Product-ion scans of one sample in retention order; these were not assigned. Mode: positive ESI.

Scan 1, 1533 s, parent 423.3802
95.0849:218 97.1006:150 109.1007:559 111.0800:109 111.1164:180 121.1007:102 123.1164:392 125.1319:73 127.1112:61 135.0799:44 135.1164:74 137.0958:65 137.1320:237 139.1113:90 149.0592:57 149.1320:125 151.1476:391 163.1476:155 165.1631:100 177.1632:86 179.1789:44 191.1790:154 205.1945:85 233.2258:67 263.2361:51 339.2307:57 387.3607:212 405.3711:999

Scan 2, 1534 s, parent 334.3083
95.0849:107 109.1007:107 110.0959:27 123.1164:79 124.1116:67 127.1113:104 137.1321:32 138.1273:61 141.1269:110 152.1429:40 155.1426:69 166.1584:187 169.1581:59 180.1741:256 190.1584:48 194.1533:67 194.1896:126 204.1741:50 208.1687:92 208.2052:45 218.1896:41 222.1845:49 226.1791:33 236.2001:55 306.3144:180 316.2989:115 317.2831:43 334.3090:999

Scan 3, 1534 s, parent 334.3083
81.1067:33 95.1083:36 97.1113:22 109.1300:32 127.1008:70 141.1358:112 154.1326:27 166.1717:45 178.1478:31 180.2160:129 190.1690:29 192.1967:31 194.1924:395 204.1546:55 206.1632:34 208.1750:395 218.1451:55 220.2365:26 222.2085:57 232.2493:44 234.2486:42 236.1874:36 246.1733:42 248.2294:32 260.2369:41 306.3314:94 316.3130:999 317.3029:75

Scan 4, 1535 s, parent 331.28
135.0862:23 149.0987:34 163.1284:30 177.0704:46 187.1553:22 191.1492:68 201.0606:24 205.2109:58 209.1360:22 219.2210:46 229.1398:87 233.2041:32 247.0821:38 261.1992:22 271.1133:32 274.8661:44 313.2931:999 314.2696:53

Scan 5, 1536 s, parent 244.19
93.0693:20 95.0849:64 97.0642:31 97.1005:163 99.0797:25 107.0850:67 109.1003:24 111.0798:44 111.1161:38 121.1005:107 123.1162:27 125.0954:35 139.1112:22 163.1474:859 181.1579:999 198.1844:171 199.1686:26 209.1529:54 216.1951:21 227.1633:555 244.1902:201

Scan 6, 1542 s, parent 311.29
81.0941:32 95.1095:98 97.1039:90 109.1063:130 111.1097:99 123.1019:160 125.1649:77 127.1272:36 137.0554:76 143.1019:53 149.1109:169 151.1367:122 153.1583:34 163.1190:41 165.1545:91 167.1129:116 191.1668:208 197.1367:31 199.1379:30 227.2121:45 235.2930:58 237.1954:37 255.1308:106 265.2143:50 269.3072:31 275.2423:475 279.3034:61 293.2832:999

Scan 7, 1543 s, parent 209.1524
107.1483:32 109.1392:36 127.1056:30 131.1533:58 135.1715:28 139.0866:34 147.1748:49 149.0923:305 151.1626:30 153.1173:40 163.1744:135 165.1343:27 167.0548:135 173.1514:621 181.2118:40 191.1310:999 192.1530:62

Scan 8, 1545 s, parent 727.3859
95.0425:20 106.0755:24 117.0910:23 133.0851:74 163.8038:24 177.1104:27 184.0720:41 216.1198:23 242.2904:22 242.3077:22 255.1194:32 309.7721:26 310.2825:33 333.1185:22 369.1804:331 496.4101:22 517.5056:22 540.1617:25 557.2043:154 613.2660:999 639.1506:28 669.3284:937 669.6334:29 682.4922:36

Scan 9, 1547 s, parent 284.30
129.1544:29 140.0695:32 143.0875:31 158.1061:22 171.2205:23 178.2321:21 185.2392:24 199.2146:32 200.1751:81 213.2369:30 214.2238:69 224.2168:22 226.2773:39 228.2458:87 239.2794:22 240.2703:93 242.3059:43 247.2992:28 248.2476:274 249.3047:265 266.2775:999 267.3308:483

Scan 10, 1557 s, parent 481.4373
123.1369:24 149.0708:21 193.2379:26 239.2733:20 255.1891:21 281.2014:21 349.4046:32 351.3394:24 359.3529:29 365.2746:22 368.4011:20 375.3837:25 379.3135:23 382.3915:28 393.3823:107 407.4915:64 417.4059:56 421.3815:82 422.2603:26 423.3495:115 425.2601:70 434.5221:28 435.4659:193 445.3756:174 449.3380:47 462.7186:100 463.4322:999 464.3784:270

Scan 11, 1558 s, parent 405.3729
109.1378:59 123.0913:76 137.0772:62 139.1397:38 151.1661:86 165.1742:41 177.1780:48 193.1811:39 195.1238:105 205.2112:44 235.2759:58 249.2867:44 261.2914:39 266.1340:43 277.2365:61 279.2795:40 293.2162:45 303.2857:46 317.2878:39 319.3329:65 345.2996:64 347.3380:85 349.2914:87 361.3376:49 369.4430:51 387.3663:999 388.3361:41 405.3789:470

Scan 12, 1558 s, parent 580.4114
291.1932:49 375.2502:31 376.2581:96 412.2939:90 440.2886:221 478.3407:23 496.3511:999 524.3462:116 562.3979:60 580.4082:207

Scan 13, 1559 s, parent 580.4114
478.4033:22 496.4074:999 497.3785:44 524.4305:188 525.2753:77 562.4995:149 563.4645:22

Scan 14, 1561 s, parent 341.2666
95.1090:38 109.0459:39 117.0130:189 135.1069:71 137.1335:35 155.0652:40 215.2156:49 225.2056:44 229.1849:349 239.1237:55 253.1111:44 265.2586:45 266.1970:45 267.2292:240 268.2560:102 271.2443:51 275.2522:39 281.2782:194 282.3036:45 283.2624:40 284.2924:51 285.2861:338 295.3298:78 299.3286:553 306.2203:35 313.3737:122 323.2886:999 324.3384:78

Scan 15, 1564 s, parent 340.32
74.0843:41 83.1086:20 198.1834:22 228.2585:29 254.2690:29 266.2594:33 267.2810:62 270.2943:41 280.2814:122 282.2947:58 284.2718:25 298.3192:501 304.3055:58 305.3268:24 309.2648:99 312.3264:221 322.3787:999 323.3902:64

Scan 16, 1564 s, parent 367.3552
95.0849:411 97.1005:476 99.0797:89 107.0851:73 109.1007:688 111.1163:498 121.1005:135 123.1164:999 125.1320:178 127.1115:65 135.1166:123 137.1320:490 139.1108:80 141.1271:83 149.1317:156 151.1476:430 163.1476:207 165.1636:190 177.1628:120 179.1794:85 191.1789:106 193.1945:71 205.1941:151 207.2101:62 219.2108:68 311.1949:105 349.3127:78 349.3452:86

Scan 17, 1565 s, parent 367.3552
95.0953:83 97.1070:62 109.1137:139 111.1499:95 123.1216:380 125.1303:89 137.1313:131 151.1456:163 165.1652:143 179.2266:92 191.2087:80 193.2046:112 205.2257:70 207.1956:74 223.2349:42 233.2203:57 235.2604:42 237.2169:42 247.2517:44 265.2014:60 281.3384:42 293.2779:43 307.3708:103 309.3693:62 311.2666:184 323.2273:87 331.4126:234 349.3347:999

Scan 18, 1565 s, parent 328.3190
95.0848:104 97.1005:59 109.1005:69 111.1162:37 123.1163:47 137.1326:16 267.2668:91 268.2986:65 286.3092:24 310.3090:526 311.2929:766 328.3199:999

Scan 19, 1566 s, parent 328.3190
293.3391:30 300.3071:27 309.7025:25 310.3805:610 311.3145:999

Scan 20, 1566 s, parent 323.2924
95.0849:497 97.1006:261 109.1007:797 111.1163:283 113.0592:999 123.0800:340 123.1164:823 127.0749:304 137.0957:368 137.1320:712 141.0906:278 151.1112:275 151.1476:580 155.1062:414 165.1267:241 165.1632:332 169.1218:191 179.1425:250 179.1788:198 183.1373:238 193.1581:153 193.1944:207 197.1531:194 207.1735:144 221.1892:179 277.2878:337 305.2826:470 323.2920:997

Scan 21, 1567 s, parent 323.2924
97.1107:29 109.1207:59 111.1042:42 123.0997:87 127.1212:36 137.1344:114 141.0683:44 151.1341:110 155.1012:61 165.1591:104 169.1295:138 177.1852:26 179.1537:96 183.1550:134 193.1817:94 197.1547:158 207.1901:87 211.1556:148 221.1809:80 225.1854:169 235.1888:35 239.2018:248 249.2480:161 253.2109:144 267.2170:115 277.3062:378 287.2639:133 305.2647:999

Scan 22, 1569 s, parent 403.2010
109.1247:27 123.1575:28 137.1426:31 151.1510:30 165.2054:26 177.1344:25 189.1867:38 191.1565:22 217.2159:138 233.2961:24 235.2173:31 263.2695:41 277.2933:41 281.3443:57 283.2986:22 291.2194:59 300.3167:26 316.3249:24 329.2434:74 331.3186:22 345.3881:43 347.1833:999 348.2591:30 357.3520:81 367.2988:45 384.3619:59 385.3754:810 386.3822:56

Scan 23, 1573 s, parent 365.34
95.0849:320 97.1004:172 99.0797:107 109.1006:658 111.0797:62 111.1163:211 121.1006:139 123.1163:999 125.1324:76 127.1115:72 135.1162:106 137.1320:366 139.1111:79 141.1270:60 149.1318:129 151.1476:347 163.1475:138 165.1631:235 177.1633:106 191.1787:162 193.1946:58 205.1940:105 233.2254:63 307.2982:429 309.1833:76 323.3297:298 329.3183:62 347.3280:351

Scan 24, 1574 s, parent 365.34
95.1293:47 109.1144:101 123.1040:173 137.1140:57 149.1831:30 163.2080:33 191.2094:55 193.1042:35 197.1988:28 205.2533:75 207.2293:37 221.2678:30 223.1072:30 225.2764:25 233.2505:46 249.2868:23 253.2758:61 263.2985:36 281.3463:33 291.2739:39 295.3080:24 305.3378:38 307.3090:231 309.3062:91 319.3880:37 329.3579:119 347.3468:999 348.3041:28

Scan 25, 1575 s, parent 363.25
99.1079:212 109.1212:71 123.1265:88 149.0235:221 151.1542:66 163.1476:63 165.1786:59 177.2018:59 191.1972:83 207.2075:56 209.2189:55 223.2231:98 233.2537:55 235.2305:55 236.2315:53 237.1856:107 247.1155:561 251.0872:444 261.3055:59 265.1843:141 279.2216:108 289.3453:53 293.1617:93 305.3157:143 307.2086:326 317.3258:73 327.3926:101 345.3059:999

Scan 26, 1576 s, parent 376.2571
110.1022:31 123.1274:30 149.0895:32 151.1290:28 193.0921:40 204.1496:30 207.1815:52 208.0995:37 221.1969:36 222.1289:49 232.0846:26 235.2163:32 236.2029:238 250.1852:488 264.1693:34 278.3342:31 291.2004:30 292.2045:76 293.2050:139 302.2247:55 313.2826:32 320.3232:49 331.2993:27 340.3098:49 341.2894:52 357.3021:146 358.3225:999 359.2545:191

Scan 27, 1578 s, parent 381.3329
109.0924:25 111.0780:23 123.1500:35 137.1773:43 151.1271:38 165.1903:22 195.1555:29 237.1626:33 259.2069:23 295.3256:22 307.2793:21 321.3468:25 323.3218:24 325.2485:277 335.3622:448 345.3550:69 353.3263:20 363.3234:999 364.2311:25

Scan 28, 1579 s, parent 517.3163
123.1247:48 283.2715:26 309.2586:27 311.3739:36 329.2177:37 377.2423:68 387.3349:36 391.4391:41 403.2444:31 405.4247:58 415.4259:57 429.4287:28 433.4436:40 443.3952:31 445.4363:37 455.5530:43 457.3619:50 459.4611:173 460.5028:54 461.3203:223 471.4464:93 472.3563:52 473.4553:38 475.3595:42 481.5195:137 482.3933:62 499.4259:999 500.3319:196

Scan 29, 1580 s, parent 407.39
109.0856:56 123.0660:127 137.0983:54 151.1419:74 165.2129:58 177.1301:23 191.1396:34 193.0999:35 205.2496:35 221.2337:24 239.1997:27 265.2699:26 275.3046:27 281.2081:31 295.2402:25 305.2235:24 309.3119:24 323.2402:31 333.2898:38 347.3230:58 349.3444:104 351.2773:91 361.3209:51 363.4243:30 365.4210:36 371.3244:123 389.3110:999 390.2960:57

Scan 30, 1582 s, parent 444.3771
111.0679:59 123.1468:50 177.1992:52 179.1525:47 206.1747:81 223.2136:160 224.0429:92 251.8683:42 257.1654:41 273.2504:88 285.2170:79 318.1870:148 322.9352:44 345.2862:196 358.8389:87 360.2752:44 364.8061:51 371.3728:67 386.3102:180 387.3761:48 388.2583:371 389.2261:999 399.2490:163 409.3813:234 416.4733:62 426.3789:873 427.3793:529 435.7885:72

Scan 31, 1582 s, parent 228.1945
93.0693:60 95.0849:546 97.0642:56 97.1006:204 107.0850:48 109.1007:504 111.0799:73 111.1162:56 115.0749:40 119.0850:115 121.1007:52 123.0801:57 123.1163:85 129.0907:46 133.1008:175 135.1165:70 137.0957:123 141.0908:38 147.1163:107 149.1319:76 151.1111:59 151.1476:146 165.1629:48 175.1475:999 193.1581:574 210.1845:570 211.1687:262 228.1947:554

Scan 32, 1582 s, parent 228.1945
95.1295:30 97.1305:35 109.1089:27 129.0981:22 151.1668:28 175.1642:432 193.1635:929 210.2294:145 211.1539:999

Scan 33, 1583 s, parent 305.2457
95.0850:55 97.1005:43 107.0485:85 109.1006:118 111.1161:36 119.0485:51 123.0438:44 123.1162:42 133.0643:66 135.0799:577 147.0799:182 149.0591:41 149.0955:159 151.0747:805 161.0955:92 163.1111:36 165.0904:383 175.1111:999 177.1268:66 179.1057:28 189.1269:54 203.1420:115 221.1526:41 251.0462:26 263.0459:113 287.2366:28 287.2724:28 305.2462:679

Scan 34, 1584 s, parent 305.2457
81.1068:24 123.1076:21 135.0929:186 139.1149:63 149.1006:145 151.0896:167 163.1357:45 165.1546:161 175.1249:999 177.1343:178 189.2014:23 203.1494:70 217.1678:31 221.1907:25 231.1657:45 287.2446:440

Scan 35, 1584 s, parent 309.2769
95.0849:157 97.1006:80 109.1007:195 111.1164:89 113.0591:75 121.1008:34 123.1164:165 137.0957:51 137.1320:178 141.0905:71 151.1112:46 151.1476:92 155.1060:35 165.1266:71 165.1633:89 179.1425:58 179.1788:71 183.1373:143 189.1631:36 193.1578:37 193.1945:33 197.1531:32 207.1737:72 221.1892:48 263.2719:42 273.2564:55 291.2674:172 309.2773:999

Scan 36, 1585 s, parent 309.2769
95.0791:38 97.1072:35 109.1408:64 111.1284:39 123.1152:72 127.0642:21 151.1378:69 155.1466:23 163.2134:22 165.1467:183 169.1284:32 179.1479:102 183.1624:99 189.2147:23 193.1664:58 197.1643:66 207.1919:107 211.2007:67 221.1773:47 225.1814:123 235.2945:30 239.2283:55 253.1764:53 263.2716:161 273.2762:129 291.2511:999

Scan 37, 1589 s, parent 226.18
173.1513:376 191.1630:357 208.1693:999 209.1725:552

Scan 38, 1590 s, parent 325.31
95.0849:187 97.1005:145 99.0798:38 107.0850:50 109.1006:265 111.0796:37 111.1163:152 121.1007:91 123.1163:222 125.0956:56 125.1318:45 127.1112:32 129.0905:73 135.0797:34 135.1162:77 137.1319:120 139.1112:55 149.1320:112 151.1475:79 157.1214:38 163.1476:86 165.1631:72 177.1635:41 191.1789:48 205.1940:33 289.2887:71 307.2978:86 325.3065:999

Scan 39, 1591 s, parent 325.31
81.1015:30 95.0845:52 109.1028:82 111.1036:67 123.1087:146 125.1170:32 127.1033:31 129.0786:35 137.1797:120 151.1899:61 153.1596:32 157.1055:30 163.1022:51 165.2098:61 167.2115:35 177.2238:43 179.1702:60 191.2256:66 205.2162:53 249.2906:53 251.2757:31 267.2687:45 269.1900:72 279.2472:40 283.2638:67 289.2744:262 307.2774:999 308.2793:101

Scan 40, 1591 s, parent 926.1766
93.0694:24 107.0849:23 149.1319:208 159.1163:42 167.1424:128 177.1270:33 195.1374:30 340.0036:999 552.1413:28 570.1550:32

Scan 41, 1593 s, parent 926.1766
339.9751:116 524.2243:21 551.5330:59 552.1660:999 570.1237:293 908.0496:33 909.1271:76

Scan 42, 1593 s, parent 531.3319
95.0853:25 109.1007:46 111.1163:21 123.1158:37 140.1064:325 149.1321:24 265.1755:173 309.1610:50 363.1358:29 377.3004:147 404.2754:93 419.1935:55 419.2986:999 441.2550:41 443.2274:34 473.3931:68 475.2586:338

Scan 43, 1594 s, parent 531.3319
377.4145:39 404.4329:25 418.4489:31 419.3418:999 441.4611:23 471.5142:22 473.4467:113 475.3438:465 495.4240:31 513.4758:345 514.4288:50

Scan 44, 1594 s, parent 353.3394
95.0849:445 97.1005:506 109.1006:999 111.1162:575 121.1006:187 123.1163:926 125.1319:194 127.1115:189 135.1161:226 137.1319:500 149.1319:416 151.1475:562 163.1472:164 165.1631:340 169.1582:108 177.1632:183 179.1786:102 191.1788:350 193.1943:128 209.1901:105 211.2050:119 225.2210:108 233.2255:123 267.2674:99 293.2819:132 317.3185:97 335.2943:255 335.3254:198

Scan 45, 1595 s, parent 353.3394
95.0941:52 97.0788:61 109.0903:120 111.0958:79 123.0991:124 125.1286:55 149.1925:44 151.1201:152 165.1594:117 177.1341:39 179.1796:43 191.1797:136 193.1694:93 205.2419:37 207.1705:56 211.2579:43 225.1859:51 233.2121:62 251.2397:39 275.3038:31 293.3496:75 297.3139:45 307.2596:44 309.3318:86 317.2868:274 335.3118:999 336.3716:35 353.3375:207

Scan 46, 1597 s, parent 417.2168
305.0662:40 319.1711:48 361.1509:999 363.1772:82 375.1479:73 399.3613:104

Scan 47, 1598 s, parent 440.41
202.1847:26 268.3288:27 324.3224:22 356.2487:23 367.3432:21 377.1763:28 380.4084:47 381.3737:21 382.4010:76 384.3581:86 385.2843:787 387.2726:37 394.3173:42 395.3887:33 404.4870:38 405.3915:147 422.4593:999 423.4268:266

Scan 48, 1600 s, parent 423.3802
95.0849:200 97.1005:145 109.1007:486 111.0799:121 111.1162:177 121.1006:97 123.1164:384 125.1319:60 127.1112:54 135.0799:71 135.1166:77 137.0956:68 137.1321:197 139.1112:88 140.1432:76 149.0592:103 149.1318:110 151.1476:322 158.1284:51 163.1112:52 163.1475:167 165.1631:86 177.1629:88 191.1790:121 205.1944:74 233.2253:60 387.3602:188 405.3709:999

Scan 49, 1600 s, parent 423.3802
123.1259:22 151.1231:50 165.1525:21 193.1137:28 301.2582:22 367.2604:37 377.3062:116 387.3477:133 405.3403:999 406.2575:30

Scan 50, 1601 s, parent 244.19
95.0848:66 97.1005:161 99.0796:21 107.0849:81 111.0797:39 111.1163:43 121.1005:93 123.1159:26 125.0956:39 135.1163:21 163.1474:878 181.1579:999 198.1844:143 199.1680:23 209.1527:55 227.1632:532 244.1900:199

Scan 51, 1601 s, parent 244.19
163.1504:39 181.1844:106 198.2226:119 216.1692:88 226.2632:72 227.1909:999

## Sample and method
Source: Homo sapiens
Acquired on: LTQ Orbitrap Velos
Study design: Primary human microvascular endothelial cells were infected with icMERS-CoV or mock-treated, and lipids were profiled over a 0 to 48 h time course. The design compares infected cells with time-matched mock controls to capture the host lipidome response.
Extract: MPLEx chloroform phase (lipids)
Treatment: mock infection
Method: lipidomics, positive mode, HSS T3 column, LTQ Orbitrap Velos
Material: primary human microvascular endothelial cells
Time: 48 h
Data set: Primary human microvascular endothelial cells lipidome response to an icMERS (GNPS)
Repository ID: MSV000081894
